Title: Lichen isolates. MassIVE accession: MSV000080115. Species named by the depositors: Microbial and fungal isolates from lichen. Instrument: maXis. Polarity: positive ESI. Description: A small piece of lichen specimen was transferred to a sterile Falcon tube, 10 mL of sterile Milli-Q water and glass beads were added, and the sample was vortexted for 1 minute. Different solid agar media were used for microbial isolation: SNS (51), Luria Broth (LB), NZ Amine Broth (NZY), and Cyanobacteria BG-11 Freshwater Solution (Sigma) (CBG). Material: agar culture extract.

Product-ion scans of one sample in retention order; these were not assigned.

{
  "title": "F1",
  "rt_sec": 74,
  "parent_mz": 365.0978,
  "ms2": {"135.0304": 12, "136.0338": 14, "143.1254": 13, "152.0199": 8, "152.0557": 100, "152.1205": 9, "153.0573": 8, "164.9951": 9, "196.9531": 9, "198.9722": 9, "216.9872": 10, "226.0800": 8, "243.9885": 8, "290.1300": 13, "307.1404": 8, "312.0645": 9, "316.9993": 9, "317.0702": 8, "363.0941": 9, "363.1361": 10, "363.3065": 9, "365.1016": 25}
}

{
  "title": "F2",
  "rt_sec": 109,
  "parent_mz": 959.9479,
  "ms2": {"146.9463": 7, "203.0529": 7, "559.2108": 6, "584.7188": 9, "630.2707": 8, "678.9305": 10, "684.8973": 6, "762.5861": 6, "766.7139": 6, "787.6769": 8, "795.8425": 7, "806.1060": 7, "824.6624": 6, "834.6090": 7, "884.8518": 9, "889.3394": 7, "892.3157": 7, "950.1405": 7, "958.0248": 5, "959.9620": 100}
}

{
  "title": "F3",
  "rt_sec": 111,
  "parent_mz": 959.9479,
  "ms2": {"188.0588": 70, "510.8141": 100, "670.7612": 82, "790.0977": 86, "806.7844": 82, "830.6692": 72, "837.6537": 82, "912.0261": 80, "924.0089": 86, "958.0106": 56}
}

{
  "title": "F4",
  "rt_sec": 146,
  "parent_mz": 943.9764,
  "ms2": {"265.0888": 100, "719.9164": 64, "744.7409": 64, "783.1982": 71, "796.3935": 73, "800.5160": 71, "812.2156": 65, "813.7081": 75, "846.5606": 78, "847.7946": 80, "850.2014": 67, "882.8464": 75, "916.8236": 71, "922.0502": 85, "940.4295": 65}
}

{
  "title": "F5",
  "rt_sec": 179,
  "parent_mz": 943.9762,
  "ms2": {"55.9525": 100, "133.9895": 96, "341.9121": 73, "404.4897": 71, "727.7180": 76, "771.6324": 76}
}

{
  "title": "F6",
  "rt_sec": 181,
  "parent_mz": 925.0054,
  "ms2": {"319.9443": 2, "677.9727": 3, "678.9784": 2, "789.9866": 4, "793.2733": 2, "804.1071": 2, "922.0075": 100, "923.0076": 29}
}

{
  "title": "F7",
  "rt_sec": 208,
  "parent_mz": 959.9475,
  "ms2": {"783.6220": 82, "872.0222": 91, "883.6336": 80, "949.4915": 93, "957.9854": 100}
}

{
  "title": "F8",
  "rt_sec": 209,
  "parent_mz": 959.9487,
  "ms2": {"159.0569": 67, "465.1140": 80, "468.8301": 88, "634.8112": 87, "692.7856": 100, "693.7604": 60, "744.4148": 62, "750.8093": 65, "769.9196": 70, "836.2028": 75, "863.8415": 70, "880.8483": 60, "954.9323": 60, "957.9948": 42}
}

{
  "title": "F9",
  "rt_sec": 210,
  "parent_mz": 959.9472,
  "ms2": {"133.9803": 11, "694.7042": 9, "724.2376": 10, "765.1718": 11, "822.1266": 11, "838.5930": 8, "925.2557": 8, "957.9913": 5, "959.9577": 100}
}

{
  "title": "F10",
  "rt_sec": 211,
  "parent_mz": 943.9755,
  "ms2": {"538.7067": 8, "709.8951": 6, "735.0818": 7, "808.1588": 7, "825.6631": 5, "943.9896": 100}
}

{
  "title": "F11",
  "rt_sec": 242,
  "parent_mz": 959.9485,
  "ms2": {"283.0412": 87, "413.4579": 79, "561.7605": 66, "667.3071": 83, "677.0497": 100, "682.0827": 83, "723.5740": 92, "761.4384": 66, "770.1409": 96, "782.1069": 87, "825.5549": 81, "879.5260": 68, "941.4553": 94, "957.9614": 85}
}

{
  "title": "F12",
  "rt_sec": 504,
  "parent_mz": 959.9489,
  "ms2": {"361.3562": 7, "391.1558": 7, "429.2072": 7, "436.1628": 7, "498.2167": 6, "541.7190": 7, "599.7690": 8, "682.7747": 6, "763.7529": 6, "766.6710": 6, "808.0466": 9, "824.7550": 6, "836.7910": 7, "864.1584": 9, "868.8046": 6, "868.8808": 6, "885.1966": 7, "953.4332": 8, "958.4179": 6, "959.9623": 100}
}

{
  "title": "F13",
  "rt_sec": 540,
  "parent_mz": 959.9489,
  "ms2": {"416.8440": 100, "463.4842": 63, "479.1693": 52, "493.1731": 67, "503.0882": 55, "506.1375": 67, "590.9392": 58, "597.9904": 52, "652.8455": 63, "696.3210": 60, "724.7787": 78, "839.8148": 69, "840.2769": 61, "867.6832": 54, "885.6455": 61, "894.9160": 55, "903.7500": 58, "907.1219": 60, "913.3611": 57}
}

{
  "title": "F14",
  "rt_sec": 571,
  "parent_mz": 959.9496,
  "ms2": {"644.6796": 73, "741.3555": 89, "742.0331": 91, "763.3015": 100, "801.7331": 98, "840.1448": 98, "840.5948": 86, "861.2583": 80, "872.1102": 86, "878.6351": 80, "908.5198": 86}
}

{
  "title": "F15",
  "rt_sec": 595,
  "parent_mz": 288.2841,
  "ms2": {"69.9031": 5, "100.8876": 5, "106.0885": 14, "107.0938": 9, "117.0560": 6, "160.1309": 5, "162.0863": 9, "183.9008": 6, "202.8888": 5, "217.9049": 6, "219.0700": 5, "220.9417": 5, "223.1067": 5, "245.0007": 5, "247.0737": 5, "250.8738": 5, "263.9044": 6, "270.9053": 6, "270.9937": 5, "273.2658": 5, "280.1957": 7, "288.2878": 100}
}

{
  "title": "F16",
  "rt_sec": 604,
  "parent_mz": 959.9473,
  "ms2": {"390.1481": 58, "508.7872": 60, "797.2132": 62, "842.9675": 55, "848.6751": 68, "849.1332": 65, "850.6187": 58, "894.0110": 100, "923.7123": 65, "950.4964": 60, "956.4888": 71, "958.0153": 38}
}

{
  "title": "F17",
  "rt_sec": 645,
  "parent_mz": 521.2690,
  "ms2": {"58.9362": 11, "141.1039": 8, "150.9690": 9, "151.1720": 8, "161.0714": 9, "173.0815": 8, "189.0853": 96, "189.1220": 9, "190.0860": 18, "207.0952": 9, "208.1672": 8, "209.0612": 8, "355.1823": 100, "356.1824": 30, "362.9654": 8, "422.2088": 8, "460.1243": 8, "481.2540": 8, "483.2340": 8, "484.2622": 8, "518.2136": 9, "518.3631": 8}
}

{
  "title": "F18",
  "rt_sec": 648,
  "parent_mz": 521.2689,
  "ms2": {"80.1160": 4, "100.0078": 4, "189.0860": 76, "189.9908": 4, "190.0899": 11, "206.7682": 6, "207.0944": 5, "238.0929": 4, "245.0969": 5, "253.7504": 5, "287.1444": 4, "355.1809": 100, "356.1825": 25, "358.1711": 5, "460.1453": 4, "476.1200": 4, "480.4773": 10, "489.6522": 4, "498.4984": 4, "504.2702": 5, "508.5090": 4, "515.4446": 7}
}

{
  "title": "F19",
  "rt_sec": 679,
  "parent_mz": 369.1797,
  "ms2": {"111.9638": 77, "132.1003": 80, "174.9040": 63, "183.0543": 59, "184.1547": 78, "189.0842": 64, "202.0845": 69, "224.8971": 61, "288.1679": 67, "303.0668": 75, "311.3802": 83, "313.0120": 69, "316.8444": 63, "317.8904": 70, "321.1208": 64, "325.8749": 86, "325.9791": 92, "326.2847": 59, "331.1998": 73, "332.7120": 100, "351.9856": 95, "356.3494": 75}
}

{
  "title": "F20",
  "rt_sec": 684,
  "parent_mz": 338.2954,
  "ms2": {"78.9021": 83, "117.9059": 75, "141.8474": 66, "171.1703": 83, "177.8857": 79, "218.9107": 77, "221.0480": 68, "259.9517": 100}
}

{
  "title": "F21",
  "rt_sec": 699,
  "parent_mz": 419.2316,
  "ms2": {"137.1295": 88, "159.1046": 64, "202.0416": 71, "250.1047": 71, "262.0190": 75, "282.8903": 76, "285.1344": 85, "312.0296": 66, "330.9528": 78, "331.8441": 66, "333.0672": 64, "338.3112": 64, "342.9286": 68, "352.8704": 83, "353.0199": 75, "359.3607": 100, "361.8250": 76, "363.7623": 64, "371.8585": 71, "374.9932": 83, "387.1307": 64, "416.2386": 78}
}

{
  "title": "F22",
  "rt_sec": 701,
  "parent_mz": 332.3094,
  "ms2": {"80.0234": 4, "114.9678": 6, "133.9784": 3, "203.2146": 5, "235.8929": 5, "251.8106": 6, "270.2860": 4, "271.8951": 4, "284.2953": 11, "285.3064": 4, "318.7669": 5, "330.2038": 4, "332.3121": 100}
}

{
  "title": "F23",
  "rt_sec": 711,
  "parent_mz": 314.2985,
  "ms2": {"92.0801": 5, "100.0763": 5, "100.8815": 4, "104.0689": 4, "131.0726": 4, "185.8978": 4, "192.9985": 4, "223.1331": 5, "229.0346": 4, "239.9022": 4, "246.8887": 4, "269.9131": 4, "273.8768": 4, "283.8870": 5, "287.2760": 4, "291.8965": 6, "296.2928": 100, "297.2982": 15, "298.0765": 5, "299.2632": 4, "303.8949": 5, "312.1703": 7}
}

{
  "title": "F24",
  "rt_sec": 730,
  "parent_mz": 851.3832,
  "ms2": {"230.8579": 7, "236.1714": 6, "312.9131": 6, "353.3571": 7, "392.4441": 7, "430.3460": 9, "437.1890": 100, "437.9474": 6, "438.1955": 25, "438.6895": 7, "439.1947": 6, "576.7813": 6, "583.9498": 6, "635.0175": 6, "645.6042": 6, "704.6503": 6, "707.2416": 6, "715.3847": 8, "738.3133": 7, "785.3503": 8, "807.9700": 10, "808.0059": 9}
}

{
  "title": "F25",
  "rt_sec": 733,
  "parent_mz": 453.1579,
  "ms2": {"134.9313": 100, "166.1147": 79, "244.0420": 68, "252.8796": 79, "253.7190": 72, "273.0058": 91, "286.7975": 70, "321.0885": 66, "344.8743": 74, "420.8813": 70, "431.1723": 81}
}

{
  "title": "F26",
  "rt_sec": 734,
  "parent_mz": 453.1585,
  "ms2": {"158.0668": 70, "163.0709": 100, "190.9690": 74, "245.0878": 81, "246.8609": 70, "283.1887": 63, "304.8919": 63, "315.8317": 95, "331.2032": 65, "342.1628": 72, "361.8709": 67, "411.0375": 88, "435.3483": 63}
}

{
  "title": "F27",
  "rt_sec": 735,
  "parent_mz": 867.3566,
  "ms2": {"453.1657": 100, "453.2628": 2, "454.1671": 21, "455.1674": 11, "456.1678": 3}
}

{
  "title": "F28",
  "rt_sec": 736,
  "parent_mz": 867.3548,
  "ms2": {"437.2042": 2, "453.1666": 100, "454.1690": 21, "454.2919": 2, "455.1651": 14, "456.1617": 3}
}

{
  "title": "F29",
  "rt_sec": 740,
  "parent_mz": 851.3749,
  "ms2": {"189.0893": 6, "274.9658": 7, "294.9337": 7, "303.1320": 7, "317.9998": 7, "323.1994": 11, "400.4728": 7, "408.1247": 7, "416.9903": 8, "418.8906": 7, "437.1927": 100, "438.1946": 29, "438.2906": 7, "708.3900": 7, "726.5213": 7, "774.4716": 6, "778.7259": 7, "780.7490": 6, "807.8307": 7, "807.9783": 20, "808.0236": 17, "811.9714": 7}
}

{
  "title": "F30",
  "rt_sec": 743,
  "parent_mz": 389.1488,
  "ms2": {"129.0894": 10, "130.0947": 6, "130.9087": 4, "149.0273": 7, "192.0762": 4, "194.1007": 5, "202.0503": 5, "202.9907": 5, "207.1406": 5, "210.8958": 4, "225.1805": 5, "245.9547": 5, "309.2060": 4, "315.8598": 5, "341.8277": 4, "347.8894": 5, "355.1138": 6, "366.8592": 5, "371.2205": 4, "387.0331": 5, "389.1542": 100}
}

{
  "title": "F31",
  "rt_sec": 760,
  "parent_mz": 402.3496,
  "ms2": {"116.0675": 5, "122.0833": 5, "125.0903": 5, "135.1140": 5, "213.7613": 6, "237.1389": 5, "251.2205": 4, "258.1161": 5, "266.0977": 5, "282.8069": 7, "283.2624": 100, "284.0870": 5, "284.2631": 20, "285.2703": 8, "292.0220": 5, "338.2273": 5, "348.1829": 5, "349.3128": 5, "349.7668": 5, "363.9943": 6, "376.9425": 5, "395.2089": 5}
}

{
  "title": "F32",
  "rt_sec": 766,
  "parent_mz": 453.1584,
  "ms2": {"227.1290": 63, "238.1668": 79, "324.3349": 70, "325.7344": 86, "337.8357": 90, "370.9114": 86, "378.2226": 74, "379.2646": 72, "387.2525": 68, "430.4491": 100, "435.3232": 75, "444.1088": 84, "451.2088": 72, "451.3484": 63}
}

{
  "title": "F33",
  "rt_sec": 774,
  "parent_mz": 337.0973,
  "ms2": {"89.0477": 6, "100.9835": 9, "123.0373": 7, "143.8885": 6, "153.0894": 7, "160.9805": 6, "239.1651": 6, "242.8926": 6, "269.7725": 11, "270.9048": 6, "276.0957": 10, "276.1718": 6, "277.1053": 6, "286.9860": 8, "299.2495": 7, "311.2075": 6, "311.8750": 6, "318.1844": 7, "335.1645": 6, "335.1920": 7, "335.2394": 7, "337.1017": 100}
}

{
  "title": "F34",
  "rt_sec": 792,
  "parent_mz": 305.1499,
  "ms2": {"102.9068": 7, "141.0852": 9, "221.1487": 9, "227.8869": 9, "236.1316": 8, "245.0816": 8, "246.8984": 8, "260.8929": 8, "263.9000": 12, "281.9065": 8, "285.2961": 9, "303.1371": 23, "303.1740": 7, "305.1539": 100}
}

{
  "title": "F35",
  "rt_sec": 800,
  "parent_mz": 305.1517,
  "ms2": {"79.0508": 41, "146.0552": 34, "159.9672": 43, "204.0529": 49, "218.9345": 37, "235.9055": 37, "237.8859": 36, "245.8988": 57, "257.1388": 43, "267.9160": 44, "281.9008": 61, "287.9178": 60, "302.2426": 49, "303.1406": 100, "303.1729": 31, "303.2345": 56}
}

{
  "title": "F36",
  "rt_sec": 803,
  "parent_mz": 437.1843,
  "ms2": {"131.0473": 43, "151.0670": 71, "177.1113": 100, "185.8979": 57, "256.7492": 46, "258.9033": 56, "304.9751": 68, "337.1080": 67, "368.3130": 46, "383.3143": 47, "384.3141": 51, "387.1310": 49, "391.2145": 48, "391.8880": 49, "391.9550": 58, "410.7386": 54, "413.0735": 63, "421.3626": 30, "422.3472": 54, "423.3264": 66, "434.7440": 65}
}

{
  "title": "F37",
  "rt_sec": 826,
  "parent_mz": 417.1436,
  "ms2": {"149.0167": 9, "152.0423": 6, "187.8408": 8, "215.8735": 6, "216.9275": 7, "217.9460": 6, "239.1570": 9, "298.1834": 9, "298.8231": 6, "301.8309": 8, "306.9633": 6, "324.1487": 6, "329.0623": 6, "329.1056": 6, "351.9032": 11, "352.3439": 7, "356.3416": 7, "369.2728": 6, "392.1721": 6, "398.3094": 8, "415.2490": 6, "417.1494": 100}
}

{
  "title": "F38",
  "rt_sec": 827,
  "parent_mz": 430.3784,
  "ms2": {"139.0876": 10, "177.1566": 12, "196.1696": 12, "226.9510": 28, "236.9032": 12, "247.0269": 16, "255.2592": 10, "265.1865": 11, "284.0504": 11, "284.8930": 10, "290.8059": 10, "298.3005": 17, "311.2930": 100, "312.3001": 23, "315.2097": 14, "342.1705": 12, "347.2591": 13, "362.2916": 11, "362.9327": 12, "414.3453": 10, "420.1919": 11, "427.3375": 13}
}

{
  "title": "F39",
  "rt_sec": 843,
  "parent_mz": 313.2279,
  "ms2": {"86.9881": 85, "114.0584": 82, "141.0899": 85, "162.0279": 84, "171.0063": 71, "213.8836": 96, "224.7506": 100, "237.1057": 84, "249.2181": 64, "259.2078": 84, "273.8911": 65, "277.2153": 65, "297.0742": 65, "311.2259": 96}
}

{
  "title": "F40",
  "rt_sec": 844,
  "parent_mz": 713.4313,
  "ms2": {"213.0083": 63, "226.9431": 68, "285.8039": 78, "289.1821": 57, "297.9909": 62, "302.0106": 80, "365.1308": 63, "382.8276": 68, "397.2375": 66, "405.1269": 62, "409.2034": 95, "446.9447": 100, "485.3109": 71, "511.9625": 62, "621.2744": 58, "626.7137": 65, "647.2133": 62, "650.4683": 58, "653.0292": 83, "688.5493": 65, "710.5602": 78, "711.4984": 60}
}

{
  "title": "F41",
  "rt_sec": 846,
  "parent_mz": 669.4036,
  "ms2": {"155.0983": 100, "184.1004": 63, "206.2307": 67, "226.9541": 75, "252.8763": 82, "351.2275": 67, "430.9035": 68, "442.1061": 65, "448.3765": 65, "473.2496": 81, "510.9451": 63, "515.2056": 72, "576.8337": 68, "577.1445": 72, "581.2545": 70, "592.5812": 88, "594.7441": 74, "638.3823": 65, "648.4037": 72, "663.3951": 75, "667.0026": 65, "667.1376": 81}
}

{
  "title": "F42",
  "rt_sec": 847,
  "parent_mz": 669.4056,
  "ms2": {"158.9617": 8, "305.0239": 7, "322.7950": 6, "359.1914": 7, "377.2209": 9, "393.9793": 8, "395.3245": 6, "464.9169": 7, "489.7892": 8, "499.0121": 8, "534.2032": 6, "628.9679": 6, "665.4628": 7, "667.8576": 7, "669.4136": 100}
}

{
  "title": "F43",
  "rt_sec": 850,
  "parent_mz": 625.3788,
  "ms2": {"158.9695": 7, "197.1295": 8, "259.0956": 6, "274.9726": 7, "277.2049": 6, "330.8916": 6, "414.7419": 7, "424.9005": 6, "428.8195": 10, "489.1153": 7, "559.7433": 6, "562.2701": 6, "623.2313": 11, "623.4491": 8, "625.3860": 100}
}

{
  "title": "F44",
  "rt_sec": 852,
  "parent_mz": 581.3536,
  "ms2": {"140.0634": 8, "155.0735": 8, "177.9574": 10, "219.9545": 9, "310.2640": 9, "326.7627": 11, "332.2762": 7, "371.1666": 5, "375.2018": 8, "389.3785": 9, "420.8282": 8, "430.9326": 8, "578.9823": 7, "581.3622": 100}
}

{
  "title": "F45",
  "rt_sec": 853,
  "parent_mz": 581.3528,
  "ms2": {"158.9619": 71, "215.0878": 58, "226.9580": 100, "299.1641": 53, "302.1736": 63, "321.2030": 56, "343.7630": 60, "377.4456": 67, "379.9245": 48, "482.5137": 55, "487.8228": 58, "507.2229": 60, "543.1844": 59, "562.3938": 55, "579.3355": 37, "579.3826": 48}
}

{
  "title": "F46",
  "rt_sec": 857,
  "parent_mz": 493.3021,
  "ms2": {"51.0291": 9, "171.0610": 7, "184.8845": 7, "232.1359": 7, "241.8796": 6, "243.1296": 6, "311.2886": 6, "331.8410": 7, "346.1507": 6, "417.2387": 7, "426.2434": 6, "426.4859": 8, "459.2608": 7, "460.5456": 6, "461.2549": 9, "461.4644": 6, "469.2444": 7, "471.0441": 7, "490.0139": 6, "490.3112": 7, "491.2806": 6, "493.3090": 100}
}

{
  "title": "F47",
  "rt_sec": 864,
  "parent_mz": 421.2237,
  "ms2": {"88.0831": 37, "117.9448": 31, "119.0802": 39, "146.9802": 31, "149.0203": 32, "178.0476": 31, "216.9186": 28, "221.0500": 29, "233.9985": 31, "262.0225": 35, "262.1739": 41, "269.1324": 33, "288.9350": 28, "321.1367": 53, "322.1521": 30, "344.1169": 28, "349.2831": 30, "379.2724": 34, "398.4284": 34, "401.6649": 31, "418.2271": 29, "419.1819": 100}
}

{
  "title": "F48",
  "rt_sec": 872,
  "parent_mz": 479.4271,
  "ms2": {"99.0666": 33, "125.1075": 32, "188.1081": 38, "195.1003": 31, "209.8334": 24, "224.1124": 33, "245.7300": 27, "308.2442": 30, "321.3315": 34, "322.3324": 35, "340.3022": 27, "357.0706": 23, "365.1228": 24, "379.8074": 30, "406.3656": 23, "415.7964": 25, "421.3621": 68, "422.3674": 41, "423.3879": 62, "461.4226": 100, "462.4366": 43, "463.8616": 24}
}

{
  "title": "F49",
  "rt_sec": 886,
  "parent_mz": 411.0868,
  "ms2": {"113.0953": 60, "142.0513": 72, "155.1081": 60, "192.0848": 53, "193.9011": 63, "199.0371": 61, "208.9492": 72, "225.0580": 53, "251.1920": 58, "283.1383": 100, "304.8396": 57, "313.7691": 64, "317.1629": 63, "326.9856": 56, "343.1502": 92, "349.7444": 75, "359.3233": 60, "373.3956": 54, "376.2008": 72, "376.3321": 57, "383.2871": 58, "405.1347": 56}
}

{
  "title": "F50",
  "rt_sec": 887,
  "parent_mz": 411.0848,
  "ms2": {"135.0860": 89, "169.1270": 64, "175.9557": 68, "181.0453": 90, "229.8730": 87, "252.8700": 89, "266.1821": 85, "272.9794": 66, "282.7166": 68, "297.9015": 89, "302.0763": 74, "306.1372": 68, "318.1136": 100, "347.0918": 97, "348.2906": 82, "371.1491": 69, "374.3848": 71, "375.2183": 82, "381.8856": 74, "384.2737": 69, "391.2225": 64, "409.1932": 87}
}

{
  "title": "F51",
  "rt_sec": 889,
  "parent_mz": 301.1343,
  "ms2": {"158.0596": 5, "172.1300": 4, "190.9415": 5, "192.0404": 5, "193.1979": 6, "202.1324": 6, "214.0001": 6, "245.0766": 12, "258.8651": 5, "266.9915": 5, "267.0305": 4, "281.0458": 5, "282.2350": 5, "282.2717": 6, "283.0447": 7, "283.1736": 9, "296.6765": 6, "298.1559": 7, "299.0501": 4, "299.2026": 4, "299.2670": 5, "301.1385": 100}
}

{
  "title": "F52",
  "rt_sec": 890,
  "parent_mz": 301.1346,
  "ms2": {"109.1053": 77, "135.0031": 51, "152.9764": 57, "184.8867": 46, "189.0185": 44, "245.0779": 100, "247.0081": 44, "248.9984": 52, "252.7848": 61, "253.8777": 44, "264.8591": 58, "265.0082": 46, "266.9948": 46, "281.0531": 95, "283.0516": 61, "284.0437": 70, "285.1719": 56, "299.0590": 92, "299.1485": 57, "299.3464": 52}
}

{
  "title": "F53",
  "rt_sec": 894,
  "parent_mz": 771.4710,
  "ms2": {"164.1504": 85, "184.0735": 100, "226.9514": 73, "228.9657": 70, "265.9680": 65, "406.0691": 70, "485.9471": 63, "488.1389": 68, "498.8915": 90, "521.7320": 70, "566.8201": 72, "571.3307": 73, "571.8304": 72, "615.4492": 87, "653.7265": 63, "676.0978": 72, "684.2006": 95, "702.7867": 65, "730.9497": 70, "733.9933": 67, "767.9448": 80, "768.9986": 63}
}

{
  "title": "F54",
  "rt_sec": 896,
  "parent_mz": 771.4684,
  "ms2": {"147.9908": 34, "200.9458": 32, "226.9492": 100, "227.9520": 33, "228.9598": 29, "245.1441": 29, "362.9227": 38, "430.8899": 30, "430.9211": 29, "431.9209": 29, "442.3284": 30, "454.9630": 41, "468.3656": 31, "496.8451": 32, "566.8771": 30, "597.4173": 31, "627.3571": 39, "686.8586": 31, "697.2154": 41, "735.1317": 37, "768.5604": 56, "769.5399": 47}
}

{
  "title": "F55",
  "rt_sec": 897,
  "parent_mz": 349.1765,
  "ms2": {"152.0179": 6, "203.1327": 7, "226.9464": 7, "244.9384": 9, "253.1583": 6, "274.9696": 7, "278.2501": 10, "281.8992": 5, "291.1522": 6, "296.8206": 7, "303.0737": 10, "309.1118": 7, "324.0951": 6, "329.1455": 7, "346.2673": 6, "346.8363": 6, "347.1885": 7, "347.3592": 7, "349.1817": 100}
}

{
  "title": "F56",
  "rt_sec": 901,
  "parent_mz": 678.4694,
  "ms2": {"191.1037": 81, "238.9260": 73, "247.2080": 100, "248.2135": 80, "283.2187": 92, "283.2589": 76, "297.1976": 69, "336.9143": 73, "363.3640": 88, "436.1624": 78, "547.0079": 59, "596.2107": 73, "605.7890": 68, "644.3148": 59, "658.2579": 66, "661.4736": 59, "662.2829": 73, "675.7918": 78}
}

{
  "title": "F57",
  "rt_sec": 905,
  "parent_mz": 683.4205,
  "ms2": {"158.9592": 62, "223.8950": 75, "227.1290": 58, "259.1692": 68, "259.9003": 65, "275.0188": 100, "276.9333": 67, "308.2303": 60, "317.1523": 58, "348.1939": 62, "375.9230": 58, "399.2352": 63, "415.8817": 58, "429.7556": 58, "584.9792": 65, "630.3662": 80, "646.0187": 67, "679.4712": 42, "680.3944": 58, "680.4619": 62}
}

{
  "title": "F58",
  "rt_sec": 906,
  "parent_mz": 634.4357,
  "ms2": {"121.0627": 57, "138.0471": 47, "158.9641": 64, "226.9495": 47, "247.1888": 46, "291.2246": 44, "294.8722": 47, "362.9254": 100, "501.0279": 49, "504.4866": 70, "529.3742": 50, "585.1041": 47, "617.4087": 97, "618.4246": 76}
}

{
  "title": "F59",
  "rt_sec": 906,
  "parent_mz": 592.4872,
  "ms2": {"133.0879": 81, "136.1199": 36, "158.9616": 53, "172.0619": 34, "173.0764": 37, "240.1119": 50, "247.1954": 44, "253.1009": 36, "298.3066": 34, "303.6972": 36, "308.9129": 36, "321.2166": 38, "402.0876": 36, "468.1926": 36, "479.2173": 35, "509.2455": 45, "526.9819": 36, "556.3436": 40, "571.1873": 35, "573.3990": 89, "590.4220": 84, "592.4935": 100}
}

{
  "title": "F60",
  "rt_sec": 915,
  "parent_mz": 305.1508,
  "ms2": {"67.9104": 69, "77.9695": 57, "149.0217": 61, "151.1159": 69, "184.9818": 60, "207.9807": 54, "240.8157": 51, "258.1704": 51, "261.9482": 61, "268.9135": 76, "279.9089": 50, "292.2600": 72, "303.1480": 100, "303.1772": 63}
}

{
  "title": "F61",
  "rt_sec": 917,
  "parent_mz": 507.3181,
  "ms2": {"111.0388": 26, "113.0551": 26, "127.0345": 25, "139.0716": 22, "155.0692": 53, "171.0607": 38, "215.0852": 26, "226.9491": 26, "232.0893": 33, "259.1143": 22, "311.0918": 22, "381.1887": 62, "421.2207": 100, "437.3479": 24, "442.3320": 29, "454.2325": 24, "455.2087": 26, "463.1931": 22, "464.3675": 25, "478.0157": 23, "486.4557": 24, "505.4771": 23}
}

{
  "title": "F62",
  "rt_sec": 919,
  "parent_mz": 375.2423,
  "ms2": {"98.0371": 92, "133.0237": 92, "198.8351": 75, "283.1585": 85, "289.6798": 100, "337.1447": 69, "371.8589": 75, "372.7327": 83, "373.1573": 90}
}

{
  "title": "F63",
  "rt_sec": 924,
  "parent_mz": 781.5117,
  "ms2": {"226.9315": 66, "226.9512": 57, "410.7918": 61, "415.2859": 52, "430.9248": 60, "439.1195": 60, "455.3327": 75, "513.2700": 58, "532.8569": 52, "586.8688": 67, "600.4620": 63, "642.1554": 67, "648.8254": 67, "685.6284": 82, "713.2948": 52, "719.9764": 100, "778.4055": 78, "779.4359": 36, "779.4831": 55}
}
